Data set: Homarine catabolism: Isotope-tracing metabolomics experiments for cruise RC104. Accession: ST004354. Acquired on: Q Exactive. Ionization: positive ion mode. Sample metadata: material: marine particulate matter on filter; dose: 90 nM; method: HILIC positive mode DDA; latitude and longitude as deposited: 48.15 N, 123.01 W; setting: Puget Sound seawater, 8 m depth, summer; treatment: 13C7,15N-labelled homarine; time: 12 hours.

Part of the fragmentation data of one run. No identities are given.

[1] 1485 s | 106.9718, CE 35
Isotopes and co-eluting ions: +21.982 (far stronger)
strong (>30%): 55.9149 57.0848 73.1003 91.0548

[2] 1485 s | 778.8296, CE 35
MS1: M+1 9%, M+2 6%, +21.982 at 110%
strong (>30%): 128.9536 446.8459 486.8386
medium (5-30%): 213.9343 340.8821
weak (<5%): 213.9474 358.8924 464.8584 504.8488

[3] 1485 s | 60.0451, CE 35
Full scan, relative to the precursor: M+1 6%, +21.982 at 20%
strong (>30%): 60.0451

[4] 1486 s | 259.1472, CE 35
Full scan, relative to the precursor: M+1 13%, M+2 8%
strong (>30%): 128.9536 215.1746 215.1880
medium (5-30%): 133.9225

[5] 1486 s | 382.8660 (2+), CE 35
strong (>30%): 128.9536
medium (5-30%): 130.9579 342.8863
weak (<5%): 236.9221 360.8968 400.8895 592.8032 636.7805

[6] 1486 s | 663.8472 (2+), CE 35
strong (>30%): 128.9537 446.8463 764.7392
medium (5-30%): 447.3480 658.7755
weak (<5%): 800.7609

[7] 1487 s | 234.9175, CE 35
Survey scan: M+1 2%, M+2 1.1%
strong (>30%): 128.9536

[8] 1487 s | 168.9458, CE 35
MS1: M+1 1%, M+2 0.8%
strong (>30%): 128.9536

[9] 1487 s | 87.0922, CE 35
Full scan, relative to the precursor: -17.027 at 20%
strong (>30%): 70.0658
medium (5-30%): 87.0923
weak (<5%): 53.0394 58.0659

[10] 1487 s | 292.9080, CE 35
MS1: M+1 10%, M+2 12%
strong (>30%): 128.9536
medium (5-30%): 226.9364 292.9080
weak (<5%): 252.9158

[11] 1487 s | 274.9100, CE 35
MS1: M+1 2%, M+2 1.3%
strong (>30%): 128.9536
medium (5-30%): 234.9177 274.9101

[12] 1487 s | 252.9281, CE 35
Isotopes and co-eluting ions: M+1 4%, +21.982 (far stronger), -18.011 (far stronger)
strong (>30%): 128.9536
medium (5-30%): 226.9364 234.9176

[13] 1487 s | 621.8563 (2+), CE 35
strong (>30%): 128.9536 413.8602
medium (5-30%): 658.7749 698.7675
weak (<5%): 217.6317 414.3621 552.8109

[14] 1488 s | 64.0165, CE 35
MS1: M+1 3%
strong (>30%): 55.1830 57.2953 57.3108 57.3831 59.5077 59.6339 61.8523 61.8934 61.9219 61.9750 62.2831

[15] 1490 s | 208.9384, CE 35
strong (>30%): 128.9536

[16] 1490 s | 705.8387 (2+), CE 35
strong (>30%): 128.9536 466.8426
medium (5-30%): 446.8463 658.7745 764.7391 822.7418 870.7022
weak (<5%): 213.9063 213.9194 467.3445 800.7601 888.7136

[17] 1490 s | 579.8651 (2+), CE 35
strong (>30%): 128.9536 658.7750
medium (5-30%): 393.8640
weak (<5%): 394.3658 552.8094

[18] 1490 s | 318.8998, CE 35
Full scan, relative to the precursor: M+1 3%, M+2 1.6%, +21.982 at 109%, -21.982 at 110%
strong (>30%): 128.9536
medium (5-30%): 234.9176 274.9100

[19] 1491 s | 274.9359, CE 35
strong (>30%): 128.9536
medium (5-30%): 234.9176

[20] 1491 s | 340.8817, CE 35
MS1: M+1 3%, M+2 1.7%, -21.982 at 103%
strong (>30%): 128.9536
medium (5-30%): 234.9177 340.8819

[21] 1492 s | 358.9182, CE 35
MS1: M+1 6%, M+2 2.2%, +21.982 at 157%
strong (>30%): 128.9537
medium (5-30%): 340.8822
weak (<5%): 234.9180

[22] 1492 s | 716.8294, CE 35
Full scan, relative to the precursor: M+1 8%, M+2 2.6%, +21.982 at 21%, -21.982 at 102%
strong (>30%): 128.9536 486.8388
medium (5-30%): 340.8820 446.8463 499.8288
weak (<5%): 62.9825 504.8494

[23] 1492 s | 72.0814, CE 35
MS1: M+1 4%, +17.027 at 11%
strong (>30%): 72.0815
medium (5-30%): 55.0550 57.0581
weak (<5%): 53.0392 56.0502

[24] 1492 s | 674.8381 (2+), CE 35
strong (>30%): 128.9536 466.8425 764.7388
medium (5-30%): 446.8463 658.7748 822.7418 870.7040
weak (<5%): 467.3449 488.8304 800.7604 804.7307 888.7151 910.6960

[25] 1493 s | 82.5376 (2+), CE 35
strong (>30%): 71.0298
medium (5-30%): 71.5299 80.0350 100.0248
weak (<5%): 62.0245 82.5377 118.0352

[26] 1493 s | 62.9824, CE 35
strong (>30%): 62.9825
weak (<5%): 51.7890 53.4227 55.1284 55.9876

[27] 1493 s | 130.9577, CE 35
strong (>30%): 130.9579
medium (5-30%): 62.9825
weak (<5%): 120.9746

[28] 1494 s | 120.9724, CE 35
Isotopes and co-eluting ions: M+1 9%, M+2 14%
strong (>30%): 62.9825 120.9727
medium (5-30%): 72.9208 72.9651

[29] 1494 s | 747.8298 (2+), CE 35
strong (>30%): 128.9537 499.8286 870.7036
medium (5-30%): 658.7751 764.7392 888.7142
weak (<5%): 500.3304 871.7073

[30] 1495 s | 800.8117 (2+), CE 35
strong (>30%): 128.9536 552.8104
medium (5-30%): 976.6674
weak (<5%): 446.8465 561.8093 764.7388 870.7036
